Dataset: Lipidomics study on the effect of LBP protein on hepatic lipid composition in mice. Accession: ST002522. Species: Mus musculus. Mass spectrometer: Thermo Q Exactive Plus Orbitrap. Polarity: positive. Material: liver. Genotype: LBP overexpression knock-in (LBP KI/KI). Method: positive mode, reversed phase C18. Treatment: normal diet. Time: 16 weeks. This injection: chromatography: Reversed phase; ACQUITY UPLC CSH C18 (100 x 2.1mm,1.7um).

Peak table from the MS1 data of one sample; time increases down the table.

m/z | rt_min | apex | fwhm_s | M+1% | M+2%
614.487 | 19.56 | 2.1e5 | 11 | - | -
237.084 | 19.56 | 1.6e5 | 75 | - | -
310.312 | 19.56 | 1.2e5 | 25 | - | -
718.524 | 19.56 | 9.3e4 | 17 | - | -
207.430 | 19.56 | 8.3e4 | 17 | - | -
331.162 | 19.59 | 4.6e5 | 89 | - | -
225.210 | 19.59 | 2.0e5 | 87 | - | -
439.382 | 19.59 | 1.6e5 | 15 | - | -
887.688 | 19.59 | 1.5e5 | 54 | - | -
265.005 | 19.59 | 1.4e5 | 86 | - | -
207.175 | 19.59 | 1.2e5 | 48 | - | -
271.191 | 19.59 | 9.8e4 | 19 | - | -
1662.481 | 19.59 | 9.7e4 | 20 | - | -
1723.574 | 19.59 | 9.5e4 | 29 | - | -
251.238 | 19.59 | 9.5e4 | 32 | - | -
870.763 | 19.59 | 9.4e4 | 15 | - | -
267.233 | 19.61 | 1.8e5 | 86 | - | -
447.349 | 19.61 | 1.4e5 | 69 | - | -
263.165 | 19.61 | 1.1e5 | 7 | - | -
221.118 | 19.61 | 1.0e5 | 70 | - | -
223.065 | 19.61 | 1.0e5 | 58 | - | -
223.134 | 19.63 | 1.2e5 | 93 | - | -
1008.660 | 19.63 | 1.2e5 | 24 | - | -
381.300 | 19.63 | 1.0e5 | 19 | - | -
369.353 | 19.63 | 9.3e4 | 9 | - | -
213.705 | 19.63 | 8.0e4 | 27 | - | -
233.228 | 19.63 | 7.9e4 | 9 | - | -
295.191 | 19.63 | 6.8e4 | 9 | - | -
874.790 | 19.66 | 1.2e6 | 5 | 69 | -
1687.575 | 19.66 | 8.0e5 | 5 | 95 | -
764.578 | 19.66 | 6.0e5 | 90 | - | -
1715.607 | 19.66 | 5.9e5 | 5 | 90 | -
872.777 | 19.66 | 4.6e5 | 8 | - | -
902.820 | 19.66 | 4.6e5 | 7 | - | -
1659.542 | 19.66 | 4.1e5 | 7 | 122 | 70
1713.591 | 19.66 | 4.1e5 | 9 | - | -
900.805 | 19.66 | 3.4e5 | 8 | - | -
852.727 | 19.66 | 2.3e5 | 17 | - | -
942.738 | 19.66 | 1.7e5 | 74 | - | -
1741.625 | 19.66 | 1.4e5 | 16 | 150 | -
898.789 | 19.66 | 1.3e5 | 8 | - | -
427.380 | 19.66 | 1.1e5 | 7 | - | -
408.370 | 19.66 | 1.1e5 | 19 | - | -
799.753 | 19.66 | 9.9e4 | 16 | - | -
255.160 | 19.66 | 9.4e4 | 17 | - | -
344.244 | 19.66 | 9.3e4 | 15 | - | -
953.926 | 19.66 | 9.2e4 | 38 | - | -
647.462 | 19.66 | 8.1e4 | 11 | - | -
380.215 | 19.68 | 2.7e5 | 88 | - | -
947.885 | 19.68 | 1.6e5 | 56 | - | -
516.428 | 19.68 | 1.2e5 | 46 | - | -
221.191 | 19.68 | 1.2e5 | 87 | - | -
374.291 | 19.68 | 1.1e5 | 45 | - | -
476.309 | 19.68 | 1.1e5 | 21 | - | -
638.575 | 19.68 | 9.5e4 | 13 | - | -
820.742 | 19.68 | 9.0e4 | 42 | - | -
411.312 | 19.68 | 8.6e4 | 12 | - | -
489.401 | 19.68 | 7.9e4 | 24 | - | -
205.160 | 19.68 | 7.0e4 | 5 | - | -
344.229 | 19.70 | 1.5e5 | 93 | - | -
680.484 | 19.70 | 1.5e5 | 86 | - | -
342.193 | 19.70 | 1.3e5 | 64 | - | -
546.403 | 19.70 | 1.2e5 | 50 | - | -
327.291 | 19.70 | 1.0e5 | 15 | - | -
214.254 | 19.72 | 1.4e5 | 91 | - | -
331.004 | 19.72 | 1.2e5 | 32 | - | -
253.144 | 19.72 | 9.6e4 | 15 | - | -
343.249 | 19.72 | 9.2e4 | 15 | - | -
211.170 | 19.74 | 1.4e5 | 83 | - | -
230.249 | 19.77 | 1.3e5 | 77 | - | -
446.123 | 19.77 | 1.1e5 | 35 | - | -
241.217 | 19.79 | 2.1e5 | 96 | - | -
307.191 | 19.79 | 1.1e5 | 43 | - | -
276.197 | 19.79 | 1.0e5 | 44 | - | -
325.202 | 19.79 | 9.0e4 | 44 | - | -
374.328 | 19.79 | 8.8e4 | 28 | - | -
369.353 | 19.79 | 8.7e4 | 8 | - | -
274.166 | 19.79 | 7.9e4 | 12 | - | -
419.317 | 19.81 | 3.5e5 | 96 | 31 | -
504.392 | 19.81 | 1.2e5 | 49 | - | -
239.129 | 19.81 | 8.3e4 | 11 | - | -
584.527 | 19.81 | 8.3e4 | 30 | - | -
283.264 | 19.83 | 2.8e5 | 96 | - | -
467.375 | 19.83 | 9.1e4 | 8 | - | -
470.409 | 19.83 | 7.8e4 | 19 | - | -
220.040 | 19.83 | 7.6e4 | 40 | - | -
378.980 | 19.83 | 7.5e4 | 19 | - | -
230.103 | 19.86 | 1.2e5 | 62 | - | -
464.147 | 19.86 | 1.1e5 | 87 | - | -
584.476 | 19.86 | 1.1e5 | 73 | - | -
513.845 | 19.86 | 1.1e5 | 11 | - | -
356.290 | 19.86 | 9.4e4 | 30 | - | -
610.544 | 19.86 | 9.4e4 | 19 | - | -
588.477 | 19.86 | 8.9e4 | 12 | - | -
688.594 | 19.86 | 8.8e4 | 35 | - | -
794.728 | 19.86 | 7.1e4 | 9 | - | -
943.745 | 19.88 | 2.2e5 | 85 | - | -
658.514 | 19.88 | 1.6e5 | 79 | - | -
1713.585 | 19.88 | 1.4e5 | 21 | - | -
853.886 | 19.88 | 1.4e5 | 13 | - | -
926.751 | 19.88 | 1.3e5 | 11 | - | -
985.888 | 19.88 | 1.0e5 | 16 | - | -
219.959 | 19.88 | 9.4e4 | 28 | - | -
532.387 | 19.88 | 9.4e4 | 8 | - | -
766.584 | 19.88 | 9.3e4 | 9 | - | -
436.344 | 19.88 | 7.4e4 | 17 | - | -
853.731 | 19.90 | 3.2e5 | 47 | - | -
519.411 | 19.90 | 1.0e5 | 54 | - | -
1035.684 | 19.90 | 9.8e4 | 15 | - | -
913.704 | 19.90 | 9.7e4 | 16 | - | -
272.231 | 19.90 | 8.2e4 | 18 | - | -
239.150 | 19.95 | 1.1e5 | 32 | - | -
432.334 | 19.95 | 9.7e4 | 20 | - | -
953.779 | 19.95 | 9.2e4 | 46 | - | -
233.227 | 19.95 | 7.8e4 | 12 | - | -
236.210 | 19.95 | 7.2e4 | 7 | - | -
218.111 | 19.97 | 1.0e5 | 11 | - | -
205.123 | 19.97 | 1.0e5 | 20 | - | -
915.829 | 19.97 | 8.0e4 | 33 | - | -
445.122 | 19.99 | 2.2e5 | 90 | - | -
915.718 | 19.99 | 2.2e5 | 86 | - | -
298.275 | 19.99 | 1.0e5 | 74 | - | -
399.349 | 19.99 | 9.2e4 | 46 | - | -
453.360 | 19.99 | 7.8e4 | 27 | - | -
280.098 | 20.01 | 2.6e5 | 96 | - | -
354.338 | 20.01 | 1.2e5 | 20 | - | -
327.079 | 20.01 | 1.0e5 | 46 | - | -
209.191 | 20.01 | 9.2e4 | 24 | - | -
489.400 | 20.01 | 7.7e4 | 17 | - | -
301.543 | 20.04 | 2.6e5 | 30 | - | -
424.365 | 20.04 | 2.3e5 | 78 | - | -
887.689 | 20.04 | 1.6e5 | 23 | - | -
600.472 | 20.04 | 1.4e5 | 54 | - | -
234.135 | 20.04 | 8.5e4 | 18 | - | -
518.408 | 20.06 | 2.2e5 | 35 | - | -
854.734 | 20.06 | 1.4e5 | 31 | - | -
914.707 | 20.06 | 1.1e5 | 39 | - | -
207.175 | 20.06 | 1.0e5 | 38 | - | -
256.236 | 20.06 | 9.5e4 | 47 | - | -
869.760 | 20.06 | 9.2e4 | 15 | - | -
899.799 | 20.06 | 8.6e4 | 17 | - | -
374.292 | 20.06 | 8.0e4 | 9 | - | -
476.360 | 20.06 | 6.7e4 | 11 | - | -
267.160 | 20.08 | 1.0e5 | 48 | - | -
263.202 | 20.08 | 9.3e4 | 36 | - | -
397.297 | 20.08 | 9.1e4 | 24 | - | -
325.202 | 20.08 | 8.5e4 | 8 | - | -
227.165 | 20.08 | 7.4e4 | 9 | - | -
944.751 | 20.10 | 1.0e5 | 20 | - | -
249.222 | 20.10 | 1.0e5 | 21 | - | -
415.213 | 20.10 | 1.0e5 | 38 | - | -
427.380 | 20.10 | 7.9e4 | 24 | - | -
219.139 | 20.10 | 6.8e4 | 9 | - | -
946.883 | 20.12 | 2.1e5 | 22 | - | -
824.865 | 20.12 | 1.6e5 | 15 | - | -
873.780 | 20.12 | 1.5e5 | 54 | - | -
898.790 | 20.12 | 1.3e5 | 11 | - | -
993.966 | 20.12 | 1.3e5 | 20 | - | -
918.851 | 20.12 | 1.1e5 | 80 | - | -
1663.488 | 20.12 | 1.0e5 | 17 | - | -
265.145 | 20.12 | 1.0e5 | 32 | - | -
803.705 | 20.12 | 9.8e4 | 32 | - | -
811.762 | 20.12 | 9.7e4 | 16 | - | -
888.691 | 20.12 | 9.4e4 | 11 | - | -
327.218 | 20.12 | 9.2e4 | 16 | - | -
205.160 | 20.12 | 9.0e4 | 29 | - | -
393.292 | 20.12 | 6.5e4 | 8 | - | -
765.581 | 20.15 | 3.0e5 | 77 | - | -
512.418 | 20.15 | 2.4e5 | 52 | - | -
237.186 | 20.15 | 1.9e5 | 94 | - | -
283.176 | 20.15 | 1.3e5 | 52 | - | -
967.940 | 20.15 | 1.1e5 | 15 | - | -
213.149 | 20.15 | 8.8e4 | 49 | - | -
239.129 | 20.15 | 8.1e4 | 11 | - | -
527.437 | 20.15 | 8.0e4 | 18 | - | -
401.343 | 20.15 | 7.4e4 | 20 | - | -
642.607 | 20.15 | 7.1e4 | 11 | - | -
311.128 | 20.17 | 2.6e5 | 73 | - | -
852.727 | 20.17 | 1.4e5 | 15 | - | -
503.416 | 20.17 | 1.4e5 | 50 | - | -
241.181 | 20.17 | 1.2e5 | 79 | - | -
565.914 | 20.17 | 1.1e5 | 54 | - | -
358.260 | 20.17 | 6.8e4 | 11 | - | -
225.222 | 20.19 | 1.5e5 | 89 | - | -
609.456 | 20.19 | 7.2e4 | 15 | - | -
570.460 | 20.22 | 2.2e5 | 93 | - | -
483.411 | 20.22 | 9.8e4 | 57 | - | -
674.579 | 20.22 | 7.7e4 | 13 | - | -
283.284 | 20.22 | 7.2e4 | 8 | - | -
919.849 | 20.24 | 3.9e5 | 83 | - | -
388.256 | 20.24 | 2.0e5 | 73 | - | -
223.097 | 20.24 | 1.0e5 | 62 | - | -
246.244 | 20.24 | 9.3e4 | 26 | - | -
378.979 | 20.24 | 9.0e4 | 14 | - | -
569.909 | 20.24 | 7.6e4 | 9 | - | -
381.300 | 20.24 | 6.9e4 | 14 | - | -
891.817 | 20.26 | 3.1e5 | 20 | - | -
243.020 | 20.26 | 3.0e5 | 39 | - | -
210.135 | 20.26 | 2.0e5 | 54 | - | -
225.186 | 20.26 | 1.3e5 | 99 | - | -
